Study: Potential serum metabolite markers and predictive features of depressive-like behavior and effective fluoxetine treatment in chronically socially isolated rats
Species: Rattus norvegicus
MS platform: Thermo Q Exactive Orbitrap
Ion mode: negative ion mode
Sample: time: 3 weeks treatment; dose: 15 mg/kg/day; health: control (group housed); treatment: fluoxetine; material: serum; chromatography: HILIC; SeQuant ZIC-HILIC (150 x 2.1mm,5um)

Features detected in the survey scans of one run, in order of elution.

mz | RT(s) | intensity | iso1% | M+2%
208.974 | 951 | 2.1e4 | - | -
181.939 | 951 | 2.0e4 | - | -
154.920 | 951 | 1.7e4 | - | -
254.917 | 951 | 1.7e4 | - | -
168.837 | 951 | 1.7e4 | - | -
191.021 | 951 | 1.5e4 | - | -
103.005 | 951 | 1.4e4 | - | -
229.937 | 951 | 1.1e4 | - | -
264.872 | 951 | 1.1e4 | - | -
298.943 | 951 | 1.0e4 | - | -
75.009 | 954 | 3.7e5 | - | -
132.869 | 954 | 3.2e5 | - | -
231.932 | 954 | 2.0e5 | - | -
203.104 | 954 | 6.8e4 | - | -
202.121 | 954 | 4.1e4 | - | -
187.943 | 954 | 2.7e4 | - | -
232.932 | 954 | 1.6e4 | - | -
255.108 | 954 | 1.3e4 | - | -
126.937 | 957 | 3.9e5 | - | -
187.121 | 957 | 3.5e5 | 6 | -
101.025 | 957 | 3.5e5 | - | -
129.057 | 957 | 3.1e5 | - | -
128.934 | 957 | 2.5e5 | - | -
274.141 | 957 | 2.1e5 | 11 | -
116.908 | 957 | 1.8e5 | - | -
118.905 | 957 | 1.7e5 | - | -
86.000 | 957 | 1.7e5 | - | -
162.895 | 957 | 3.6e4 | - | -
89.032 | 957 | 2.7e4 | - | -
197.023 | 957 | 1.4e4 | - | -
197.890 | 957 | 1.4e4 | - | -
115.005 | 957 | 1.4e4 | - | -
122.034 | 957 | 8.6e3 | - | -
89.039 | 961 | 1.2e4 | - | -
188.057 | 961 | 1.1e4 | - | -
91.029 | 964 | 2.0e5 | - | -
137.037 | 964 | 9.5e4 | - | -
89.016 | 964 | 3.6e4 | - | -
154.057 | 967 | 3.2e5 | - | -
154.055 | 967 | 1.2e5 | - | -
136.053 | 967 | 9.4e4 | - | -
154.012 | 967 | 7.1e4 | - | -
163.067 | 967 | 6.6e4 | - | -
274.011 | 967 | 6.2e4 | - | -
294.990 | 967 | 4.6e4 | 21 | -
268.055 | 967 | 2.6e4 | - | -
80.975 | 967 | 2.5e4 | - | -
222.038 | 967 | 2.2e4 | - | -
166.045 | 967 | 1.9e4 | - | -
127.053 | 967 | 1.8e4 | - | -
317.963 | 967 | 1.7e4 | - | -
192.037 | 967 | 1.5e4 | - | -
268.042 | 967 | 1.4e4 | - | -
77.015 | 967 | 1.2e4 | - | -
451.064 | 967 | 1.0e4 | - | -
192.933 | 967 | 9.8e3 | - | -
163.052 | 967 | 9.7e3 | - | -
124.016 | 967 | 9.4e3 | - | -
155.060 | 970 | 5.3e5 | 7 | -
331.113 | 970 | 4.9e5 | 10 | -
162.071 | 970 | 4.2e5 | - | -
318.143 | 970 | 4.1e5 | - | -
75.009 | 970 | 3.9e5 | - | -
222.050 | 970 | 3.5e5 | 11 | -
217.058 | 970 | 2.2e5 | 8 | -
118.082 | 970 | 2.1e5 | - | -
340.125 | 970 | 1.7e5 | - | -
162.077 | 970 | 1.7e5 | - | -
253.987 | 970 | 1.6e5 | - | -
118.042 | 970 | 1.5e5 | - | -
93.047 | 970 | 9.8e4 | - | -
147.031 | 970 | 9.5e4 | - | -
133.015 | 970 | 8.8e4 | - | -
231.061 | 970 | 8.5e4 | - | -
145.052 | 970 | 7.1e4 | - | -
108.058 | 970 | 6.4e4 | - | -
363.051 | 970 | 5.9e4 | - | -
190.040 | 970 | 5.8e4 | - | -
100.058 | 970 | 5.8e4 | - | -
282.005 | 970 | 5.2e4 | - | -
165.079 | 970 | 4.2e4 | - | -
399.101 | 970 | 4.1e4 | - | -
109.042 | 970 | 4.0e4 | - | -
244.094 | 970 | 3.9e4 | - | -
226.070 | 970 | 3.8e4 | - | -
518.120 | 970 | 3.7e4 | - | -
508.165 | 970 | 3.7e4 | - | -
81.046 | 970 | 3.0e4 | - | -
284.002 | 970 | 2.6e4 | - | -
262.998 | 970 | 2.5e4 | - | -
216.136 | 970 | 2.5e4 | - | -
252.030 | 970 | 2.5e4 | - | -
315.966 | 970 | 2.3e4 | - | -
517.175 | 970 | 2.2e4 | - | -
209.998 | 970 | 2.2e4 | - | -
69.009 | 970 | 1.5e4 | - | -
283.023 | 970 | 1.2e4 | - | -
75.967 | 970 | 1.2e4 | - | -
89.023 | 974 | 2.5e5 | - | -
89.047 | 974 | 6.3e4 | - | -
